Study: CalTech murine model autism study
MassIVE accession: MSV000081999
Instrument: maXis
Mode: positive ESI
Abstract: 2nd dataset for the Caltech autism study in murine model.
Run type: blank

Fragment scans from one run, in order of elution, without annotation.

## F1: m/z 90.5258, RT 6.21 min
Tall (above 30% of base peak) | 88.023
Medium (5-30%) | 79.018, 87.004

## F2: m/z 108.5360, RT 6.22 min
Tall (above 30% of base peak) | 77.998, 86.008, 87.005, 96.006, 104.035

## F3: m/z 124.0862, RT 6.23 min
Tall (above 30% of base peak) | 124.087
Medium (5-30%) | 123.051, 123.091
Short (below 5%) | 124.038

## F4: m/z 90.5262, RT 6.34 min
Tall (above 30% of base peak) | 79.018, 88.023
Medium (5-30%) | 87.004, 88.006

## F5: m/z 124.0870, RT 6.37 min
Tall (above 30% of base peak) | 124.085
Medium (5-30%) | 79.017, 97.027, 98.016, 109.030, 115.963
Short (below 5%) | 116.976

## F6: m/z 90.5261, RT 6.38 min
Tall (above 30% of base peak) | 88.023
Medium (5-30%) | 76.514, 79.016, 87.005, 88.525, 90.527

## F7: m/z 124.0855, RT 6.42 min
Tall (above 30% of base peak) | 124.087
Medium (5-30%) | 90.946, 99.944, 105.026, 113.964, 115.962
Short (below 5%) | 122.081

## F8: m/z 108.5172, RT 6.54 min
Tall (above 30% of base peak) | 84.007, 86.004, 87.003, 94.998, 95.031, 97.951, 98.013, 104.012

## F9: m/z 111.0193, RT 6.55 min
Tall (above 30% of base peak) | 87.004
Medium (5-30%) | 87.108, 88.003, 96.010, 97.011, 98.006, 99.009, 99.943, 100.029, 106.014, 109.014
Short (below 5%) | 83.058

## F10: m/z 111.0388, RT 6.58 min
Tall (above 30% of base peak) | 87.004, 88.005, 96.006, 97.011, 99.015
Medium (5-30%) | 82.999, 97.029, 98.030, 101.098, 105.134

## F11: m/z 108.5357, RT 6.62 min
Tall (above 30% of base peak) | 86.006, 87.002, 94.010, 95.012
Medium (5-30%) | 90.907

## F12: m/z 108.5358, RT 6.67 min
Tall (above 30% of base peak) | 77.998, 87.005, 96.009
Medium (5-30%) | 97.951, 105.012

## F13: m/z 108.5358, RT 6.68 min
Tall (above 30% of base peak) | 86.009, 89.009, 93.005, 96.004, 96.050, 96.070, 98.017

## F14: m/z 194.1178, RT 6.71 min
Tall (above 30% of base peak) | 194.115
Medium (5-30%) | 99.983, 116.002, 124.082, 126.054, 135.045, 170.966, 176.113, 186.929

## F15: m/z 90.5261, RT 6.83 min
Tall (above 30% of base peak) | 79.017, 87.004, 88.022
Medium (5-30%) | 77.997, 88.003

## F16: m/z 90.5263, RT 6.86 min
Tall (above 30% of base peak) | 87.004, 88.023
Medium (5-30%) | 78.503, 79.017

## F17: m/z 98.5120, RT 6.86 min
Tall (above 30% of base peak) | 87.004, 98.512
Medium (5-30%) | 87.995

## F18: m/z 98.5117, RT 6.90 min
Tall (above 30% of base peak) | 87.007, 96.011
Medium (5-30%) | 90.946, 95.013

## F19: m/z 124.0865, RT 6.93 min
Tall (above 30% of base peak) | 124.085
Medium (5-30%) | 109.038

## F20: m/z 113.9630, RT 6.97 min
Tall (above 30% of base peak) | 113.964
Medium (5-30%) | 89.928, 89.949, 91.016, 96.064, 100.950, 103.010, 104.033, 111.115, 112.013

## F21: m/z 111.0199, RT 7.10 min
Tall (above 30% of base peak) | 77.997, 87.003, 88.006, 96.010, 99.011
Medium (5-30%) | 79.019, 87.109, 88.023, 93.992, 95.944, 97.003, 97.027, 102.036, 108.960, 109.021

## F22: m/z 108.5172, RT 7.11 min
Tall (above 30% of base peak) | 87.004, 96.010, 98.013, 105.014

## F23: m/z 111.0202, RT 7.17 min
Tall (above 30% of base peak) | 87.004, 96.006, 100.010
Medium (5-30%) | 88.025, 88.863, 96.046, 97.008, 97.028, 98.005, 99.011, 100.026, 101.043, 105.013, 105.933, 106.015, 107.013, 107.856, 109.015

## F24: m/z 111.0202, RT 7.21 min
Tall (above 30% of base peak) | 87.002, 96.010, 99.011
Medium (5-30%) | 77.098, 78.965, 79.000, 86.016, 88.001, 88.022, 92.003, 97.009, 105.015, 109.018

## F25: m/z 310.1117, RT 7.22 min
Tall (above 30% of base peak) | 274.092, 292.103
Medium (5-30%) | 167.033, 184.056, 197.046, 214.069, 215.053, 232.076, 250.086, 256.078, 275.092, 276.098, 288.101, 310.113
Short (below 5%) | 121.026, 128.953, 179.040, 267.048

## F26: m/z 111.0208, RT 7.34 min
Tall (above 30% of base peak) | 87.005, 88.005, 96.008, 99.012
Medium (5-30%) | 77.999, 79.021, 87.929, 88.950, 90.007, 96.049, 96.101, 97.030, 99.949, 108.007, 109.024

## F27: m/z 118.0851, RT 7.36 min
Tall (above 30% of base peak) | 118.084
Medium (5-30%) | 93.944
Short (below 5%) | 76.931

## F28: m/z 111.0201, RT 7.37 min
Tall (above 30% of base peak) | 87.003, 96.010, 99.014
Medium (5-30%) | 77.998, 82.996, 88.028, 97.014, 97.027, 97.125, 98.013, 98.961, 100.012, 101.012, 105.014, 106.015, 107.023, 108.011, 109.019

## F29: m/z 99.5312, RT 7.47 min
Tall (above 30% of base peak) | 87.000, 87.065, 88.019, 96.010, 97.028
Medium (5-30%) | 97.009

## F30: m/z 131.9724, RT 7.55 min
Tall (above 30% of base peak) | 86.097, 89.029, 97.018, 98.006, 111.022, 120.026, 121.020
Medium (5-30%) | 88.886, 89.966, 107.010, 115.963, 131.974

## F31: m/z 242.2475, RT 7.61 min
Tall (above 30% of base peak) | 242.247
Medium (5-30%) | 83.085, 115.963, 119.062, 161.971, 170.152, 198.991
Short (below 5%) | 218.974

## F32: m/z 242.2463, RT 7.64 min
Tall (above 30% of base peak) | 242.249
Medium (5-30%) | 84.083, 199.967, 223.174, 227.040

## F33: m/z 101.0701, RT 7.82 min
Tall (above 30% of base peak) | 79.016, 88.023, 101.069
Medium (5-30%) | 88.066, 97.026

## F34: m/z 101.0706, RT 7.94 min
Tall (above 30% of base peak) | 101.069
Medium (5-30%) | 79.015, 88.025, 92.081, 97.031, 98.986

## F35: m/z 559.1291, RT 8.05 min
Tall (above 30% of base peak) | 559.133
Medium (5-30%) | 197.133, 207.032, 223.066, 227.865, 303.883, 307.932, 310.969, 331.876, 333.006, 335.997, 354.861, 371.136, 402.023, 415.977, 422.801, 478.328, 514.771

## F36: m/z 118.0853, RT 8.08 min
Tall (above 30% of base peak) | 118.085
Medium (5-30%) | 94.945

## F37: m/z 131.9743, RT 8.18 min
Tall (above 30% of base peak) | 86.095, 88.002, 98.010, 109.024, 111.020
Medium (5-30%) | 89.000, 91.056, 100.008, 120.024, 121.034

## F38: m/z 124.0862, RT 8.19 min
Tall (above 30% of base peak) | 124.087
Short (below 5%) | 100.031

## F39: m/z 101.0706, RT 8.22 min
Tall (above 30% of base peak) | 101.069
Medium (5-30%) | 88.024, 89.001, 98.007

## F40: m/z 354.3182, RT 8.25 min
Tall (above 30% of base peak) | 331.303
Medium (5-30%) | 75.014, 89.041, 105.039, 109.049, 158.965, 184.893, 191.921, 205.147, 214.046, 275.098, 313.292, 316.119, 330.296, 332.301, 333.280, 349.311, 352.120

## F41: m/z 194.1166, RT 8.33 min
Tall (above 30% of base peak) | 194.119
Medium (5-30%) | 117.970, 120.048, 135.042, 152.077, 154.962

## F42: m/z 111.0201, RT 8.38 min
Tall (above 30% of base peak) | 79.017, 87.006, 88.004, 88.025, 97.007, 99.015, 106.014, 107.003, 109.016
Medium (5-30%) | 77.947, 78.998, 83.995, 89.006, 96.012, 98.004, 105.990, 111.019

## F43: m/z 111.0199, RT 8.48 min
Tall (above 30% of base peak) | 88.004, 96.011, 97.012, 100.012, 106.015, 109.016
Medium (5-30%) | 79.018, 87.004, 99.014, 99.031, 100.032, 107.013

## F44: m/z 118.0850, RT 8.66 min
Tall (above 30% of base peak) | 118.086
Medium (5-30%) | 94.943, 116.026
Short (below 5%) | 85.947

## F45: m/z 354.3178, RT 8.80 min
Tall (above 30% of base peak) | 331.301, 332.303, 354.319
Medium (5-30%) | 77.003, 79.056, 100.062, 101.039, 129.076, 196.051, 219.184, 234.929, 265.262, 265.922, 274.093, 311.280, 329.286, 333.301, 352.043

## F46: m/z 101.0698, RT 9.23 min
Tall (above 30% of base peak) | 101.069
Medium (5-30%) | 89.005, 97.027, 98.009
Short (below 5%) | 79.996, 99.000

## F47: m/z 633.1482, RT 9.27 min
Tall (above 30% of base peak) | 633.150
Medium (5-30%) | 127.149, 239.089, 357.068, 360.031, 372.101, 384.778, 622.581
Short (below 5%) | 223.149, 259.017, 285.011, 301.087, 359.018, 373.086, 444.781, 466.722, 500.773, 548.855

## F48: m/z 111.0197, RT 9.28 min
Tall (above 30% of base peak) | 87.006, 88.004, 89.002, 96.007, 97.010, 100.012, 106.014, 109.018
Medium (5-30%) | 83.996, 88.024, 97.031, 98.005, 99.013, 111.020

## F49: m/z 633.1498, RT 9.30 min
Tall (above 30% of base peak) | 633.151
Medium (5-30%) | 629.559
Short (below 5%) | 93.071, 135.000, 225.069, 256.083, 265.280, 287.016, 298.070, 370.787, 391.207, 437.399, 455.816, 514.829, 547.857, 578.036, 594.046, 609.954

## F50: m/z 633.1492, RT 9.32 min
Tall (above 30% of base peak) | 633.154
Medium (5-30%) | 107.080, 158.044, 158.974, 199.098, 208.171, 223.065, 226.070, 357.068, 364.886, 375.075, 438.107, 445.132, 446.695, 491.207, 572.098, 597.267, 631.450

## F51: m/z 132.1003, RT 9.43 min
Tall (above 30% of base peak) | 97.008, 111.020, 112.016, 121.021
Medium (5-30%) | 79.000, 86.098, 90.947, 98.002, 100.011, 101.013, 103.048, 107.015, 109.019, 110.014, 119.870, 120.026, 121.963, 132.099

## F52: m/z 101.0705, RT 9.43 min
Tall (above 30% of base peak) | 101.070
Medium (5-30%) | 84.055

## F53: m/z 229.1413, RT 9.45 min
Tall (above 30% of base peak) | 229.139
Medium (5-30%) | 130.086, 163.964, 165.961, 185.107, 211.122

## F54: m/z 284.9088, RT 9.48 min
Tall (above 30% of base peak) | 189.114, 208.870, 212.870, 222.192, 234.886, 241.877, 243.859, 244.883, 246.907, 260.089, 261.891, 263.891, 266.286, 283.183

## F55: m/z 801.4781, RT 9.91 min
Tall (above 30% of base peak) | 801.479
Medium (5-30%) | 181.119, 184.074, 199.132, 221.116, 419.241, 780.504
Short (below 5%) | 185.118, 383.242, 405.222, 603.352, 605.557, 617.360, 619.562, 779.492, 781.478, 797.534, 798.545

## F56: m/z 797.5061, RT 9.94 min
Tall (above 30% of base peak) | 181.121, 184.072, 185.117, 199.133, 383.240, 397.259, 405.225, 406.229, 419.236, 581.362, 603.349, 779.488, 780.506
Medium (5-30%) | 125.097, 167.104, 182.122, 221.115, 781.502

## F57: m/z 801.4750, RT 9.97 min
Tall (above 30% of base peak) | 801.477
Medium (5-30%) | 184.071, 221.113, 405.223, 419.242, 603.347, 780.488
Short (below 5%) | 167.106, 185.115, 200.150, 222.124, 383.243, 397.252, 420.244, 582.376, 605.376, 779.489, 798.535

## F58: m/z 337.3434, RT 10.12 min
Tall (above 30% of base peak) | 95.084, 337.344
Medium (5-30%) | 85.103, 114.135, 143.004, 157.983, 168.877, 184.892, 200.156, 259.894, 295.166, 318.076

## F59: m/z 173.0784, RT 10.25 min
Tall (above 30% of base peak) | 173.080
Medium (5-30%) | 130.059

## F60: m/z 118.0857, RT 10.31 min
Tall (above 30% of base peak) | 118.085
Medium (5-30%) | 76.931

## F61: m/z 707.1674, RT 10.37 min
Tall (above 30% of base peak) | 707.169
Medium (5-30%) | 144.938, 145.084, 184.068, 190.903, 223.062, 226.947, 297.070, 355.065, 357.069, 360.148, 364.945, 404.965, 463.880, 566.619, 570.151, 703.686, 705.463

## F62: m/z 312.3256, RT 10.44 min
Tall (above 30% of base peak) | 312.326
Medium (5-30%) | 113.037, 149.061, 212.886, 242.838, 244.851, 250.990, 270.284, 274.097, 289.855, 308.072, 310.144, 310.311
Short (below 5%) | 184.893, 222.884, 277.097

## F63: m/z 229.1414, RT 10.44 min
Tall (above 30% of base peak) | 90.971, 112.053, 125.961, 171.097, 184.886, 189.080

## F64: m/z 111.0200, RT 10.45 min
Tall (above 30% of base peak) | 88.004, 97.011, 100.012, 106.014, 109.018
Medium (5-30%) | 79.001, 84.986, 87.004, 96.010, 99.014, 101.949, 107.009

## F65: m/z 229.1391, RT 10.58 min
Tall (above 30% of base peak) | 229.138
Medium (5-30%) | 90.977, 104.953, 146.958, 153.060, 155.078, 173.102, 181.975, 185.065, 186.982, 190.100, 202.136, 212.112

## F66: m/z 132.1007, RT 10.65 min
Tall (above 30% of base peak) | 88.003, 97.011, 98.008, 100.014, 106.017, 109.016, 110.013, 111.021, 111.984, 112.017, 120.026, 121.963, 132.098
Medium (5-30%) | 107.012, 115.926, 116.971, 120.965

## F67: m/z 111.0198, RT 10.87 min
Tall (above 30% of base peak) | 88.004, 97.011, 100.015, 106.015
Medium (5-30%) | 78.997, 83.057, 91.000, 96.007, 99.012, 101.009, 107.011, 109.016, 111.022

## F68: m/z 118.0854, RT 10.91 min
Tall (above 30% of base peak) | 118.086
Medium (5-30%) | 104.940

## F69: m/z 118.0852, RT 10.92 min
Tall (above 30% of base peak) | 118.086
Medium (5-30%) | 101.061

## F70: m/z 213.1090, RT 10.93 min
Tall (above 30% of base peak) | 130.087, 213.111
Medium (5-30%) | 125.049, 133.972, 194.121

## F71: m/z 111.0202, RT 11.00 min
Tall (above 30% of base peak) | 88.005, 97.010, 100.013, 106.015, 109.019
Medium (5-30%) | 83.047, 87.007, 87.937, 87.991, 90.009, 101.011, 101.092, 111.019
Short (below 5%) | 102.940

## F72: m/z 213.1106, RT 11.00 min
Tall (above 30% of base peak) | 213.111
Medium (5-30%) | 130.088

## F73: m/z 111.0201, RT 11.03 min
Tall (above 30% of base peak) | 78.999, 97.010, 109.017
Medium (5-30%) | 77.997, 82.938, 87.997, 98.006, 99.992, 100.989, 106.015, 107.009, 111.022

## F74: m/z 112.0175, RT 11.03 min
Tall (above 30% of base peak) | 89.001, 97.009, 98.007, 106.016, 109.018
Medium (5-30%) | 87.939, 88.006, 96.041, 99.008, 100.006, 101.009, 107.011
